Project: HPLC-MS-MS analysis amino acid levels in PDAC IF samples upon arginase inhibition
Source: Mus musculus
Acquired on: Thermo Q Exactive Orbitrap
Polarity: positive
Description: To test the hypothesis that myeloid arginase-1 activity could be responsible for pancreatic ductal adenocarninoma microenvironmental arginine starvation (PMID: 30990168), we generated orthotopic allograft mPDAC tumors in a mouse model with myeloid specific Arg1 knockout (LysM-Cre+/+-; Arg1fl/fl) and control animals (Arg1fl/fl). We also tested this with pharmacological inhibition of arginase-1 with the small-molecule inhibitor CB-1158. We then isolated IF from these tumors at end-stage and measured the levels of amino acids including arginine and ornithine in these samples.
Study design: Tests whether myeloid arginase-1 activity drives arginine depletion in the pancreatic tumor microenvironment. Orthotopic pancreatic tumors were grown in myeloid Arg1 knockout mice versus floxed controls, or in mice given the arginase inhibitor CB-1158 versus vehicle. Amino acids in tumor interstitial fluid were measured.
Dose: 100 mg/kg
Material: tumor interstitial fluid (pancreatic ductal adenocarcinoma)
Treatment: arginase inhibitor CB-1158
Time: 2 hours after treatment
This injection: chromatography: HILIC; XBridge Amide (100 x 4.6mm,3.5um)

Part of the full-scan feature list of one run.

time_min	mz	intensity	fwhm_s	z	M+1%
12.04	199.0007	8.7e4	59	-	-
12.04	185.1135	8.3e4	28	-	-
12.04	261.1998	7.0e4	25	-	-
12.04	304.0310	4.6e4	12	-	-
12.04	139.1230	4.4e4	31	-	-
12.04	433.3296	4.2e4	29	-	-
12.04	112.0756	4.1e4	29	-	-
12.04	262.0503	3.1e4	20	-	-
12.06	155.1187	5.6e4	24	-	-
12.06	105.0657	5.1e4	39	-	-
12.08	74.0721	1.5e5	38	-	-
12.08	91.0834	1.1e5	13	-	-
12.08	155.1324	8.6e4	26	-	-
12.08	122.1217	7.3e4	12	-	-
12.08	186.1330	7.3e4	22	-	-
12.08	184.0451	4.8e4	10	-	-
12.08	198.0519	3.5e4	10	-	-
12.08	116.0738	3.5e4	9	-	-
12.11	260.1964	5.3e5	22	-	-
12.11	185.1355	3.4e5	29	-	-
12.11	140.1693	2.3e5	15	-	-
12.11	147.1186	2.1e5	28	-	-
12.11	122.1004	1.8e5	28	-	-
12.11	185.1379	1.2e5	32	-	-
12.11	122.1345	1.0e5	28	-	-
12.11	463.2596	7.0e4	21	-	-
12.11	140.0637	6.3e4	31	-	-
12.11	120.0686	5.8e4	122	-	-
12.11	243.1574	4.9e4	15	-	-
12.11	122.1120	4.7e4	46	-	-
12.11	140.1431	4.7e4	18	-	-
12.11	259.0596	4.4e4	15	-	-
12.11	204.2200	3.5e4	38	-	-
12.11	129.0739	3.1e4	81	-	-
12.13	294.2269	8.5e4	25	-	-
12.13	130.0971	7.1e4	32	-	-
12.13	199.0906	7.0e4	34	-	-
12.13	130.0812	5.7e4	25	-	-
12.13	158.0921	5.3e4	31	-	-
12.13	190.1560	5.3e4	22	-	-
